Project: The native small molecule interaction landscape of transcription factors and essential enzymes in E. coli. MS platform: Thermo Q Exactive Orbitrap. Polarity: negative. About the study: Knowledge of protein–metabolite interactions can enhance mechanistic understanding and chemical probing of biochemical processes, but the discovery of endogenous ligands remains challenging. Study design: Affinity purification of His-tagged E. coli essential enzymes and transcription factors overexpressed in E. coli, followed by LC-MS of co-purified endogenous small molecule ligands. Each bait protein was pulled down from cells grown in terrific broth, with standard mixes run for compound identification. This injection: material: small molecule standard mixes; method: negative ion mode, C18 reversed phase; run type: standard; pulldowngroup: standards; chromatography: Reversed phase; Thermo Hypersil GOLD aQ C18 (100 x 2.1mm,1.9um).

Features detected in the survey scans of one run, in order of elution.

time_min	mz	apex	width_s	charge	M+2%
0.86	344.907	5.6e4	10	-	-
0.86	372.901	4.7e4	30	-	-
0.86	441.130	3.7e4	9	-	-
0.86	444.854	3.5e4	11	-	-
0.86	272.924	3.2e4	11	-	-
0.86	240.932	3.1e4	53	-	-
0.86	462.865	3.1e4	10	-	-
0.86	490.860	2.5e4	9	-	-
0.86	332.906	2.4e4	13	-	-
0.86	358.997	2.3e4	17	-	-
0.86	446.870	2.3e4	12	-	-
0.86	402.882	2.1e4	7	-	-
0.86	213.008	2.1e4	30	-	-
0.86	256.946	1.8e4	6	-	-
0.86	224.077	1.5e4	6	-	-
0.87	214.948	5.5e4	11	-	-
0.87	348.883	4.4e4	14	-	-
0.87	316.912	3.7e4	11	-	-
0.87	360.901	3.1e4	9	-	-
0.87	478.843	3.1e4	10	-	-
0.87	243.033	2.6e4	44	-	-
0.87	428.876	2.4e4	8	-	-
0.87	328.929	2.3e4	8	-	-
0.87	272.009	2.2e4	10	-	-
0.87	184.993	1.8e4	15	-	-
0.87	260.054	1.6e4	10	-	-
0.87	245.103	1.4e4	9	-	-
0.89	279.022	1.1e5	4	-	-
0.89	508.909	8.5e4	4	-	-
0.89	408.980	7.4e4	4	-	-
0.89	492.932	6.5e4	4	-	-
0.89	446.939	6.5e4	4	-	-
0.89	150.017	5.8e4	4	-	-
0.89	480.915	3.8e4	4	-	-
0.89	233.029	3.3e4	4	-	-
0.89	436.943	2.9e4	4	-	-
0.89	288.917	2.9e4	15	-	-
0.89	391.571	2.3e4	11	-	-
0.89	466.933	2.3e4	4	-	-
0.89	300.934	2.1e4	8	-	-
0.89	306.937	1.9e4	33	-	-
0.89	159.065	1.5e4	12	-	-
0.89	182.978	1.3e4	5	-	-
0.89	213.149	1.1e4	15	-	-
0.91	267.005	1.1e5	4	-	-
0.91	350.957	1.0e5	4	-	-
0.91	369.037	9.4e4	4	-	-
0.91	368.968	8.7e4	4	-	-
0.91	316.980	8.0e4	4	-	-
0.91	334.980	8.0e4	4	-	-
0.91	205.021	7.8e4	4	1	-
0.91	233.016	7.8e4	4	-	-
0.91	344.982	6.8e4	5	-	-
0.91	322.962	6.1e4	5	-	-
0.91	187.023	5.5e4	4	-	-
0.91	288.987	5.2e4	4	-	-
0.91	418.944	3.6e4	4	-	-
0.91	239.009	3.6e4	5	-	-
0.91	306.985	3.4e4	4	-	-
0.91	464.937	3.4e4	4	-	-
0.91	251.027	3.1e4	4	-	-
0.91	430.962	2.9e4	4	-	-
0.91	260.992	2.6e4	5	-	-
0.91	458.962	2.6e4	8	-	-
0.91	336.976	2.5e4	4	-	-
0.91	390.950	2.2e4	4	-	-
0.91	331.002	2.1e4	16	-	-
0.91	175.043	1.9e4	12	-	-
0.91	193.013	1.6e4	8	-	-
0.91	269.049	1.5e4	13	-	-
0.91	284.941	1.5e4	11	-	-
0.91	199.045	1.2e4	21	-	-
0.91	222.976	1.1e4	14	-	-
0.93	207.011	5.0e4	18	-	-
0.93	172.976	2.6e4	22	-	-
0.93	320.888	2.5e4	33	-	-
0.93	162.967	2.3e4	15	-	-
0.93	214.048	2.1e4	11	-	-
0.93	215.023	1.9e4	19	-	-
0.93	301.010	1.8e4	15	-	-
0.93	186.953	1.4e4	10	-	-
0.93	265.063	1.4e4	8	-	-
0.93	272.939	1.3e4	9	-	-
0.93	430.821	1.2e4	11	-	-
0.93	306.077	1.2e4	12	-	-
0.93	258.943	9.4e3	24	-	-
0.95	258.906	3.0e4	82	-	-
0.95	334.997	2.3e4	24	-	-
0.95	300.919	1.9e4	15	-	-
0.95	282.020	1.9e4	9	-	-
0.95	228.960	1.4e4	35	-	-
0.95	274.940	1.2e4	12	-	-
0.95	164.034	1.2e4	8	-	-
0.95	312.880	1.0e4	34	-	-
0.97	221.069	9.9e3	34	-	-
0.97	414.845	9.7e3	24	-	-
0.97	482.804	7.3e3	9	-	-
0.98	205.014	6.8e4	28	-	-
0.98	233.034	5.2e4	33	-	-
0.98	362.992	2.5e4	21	-	-
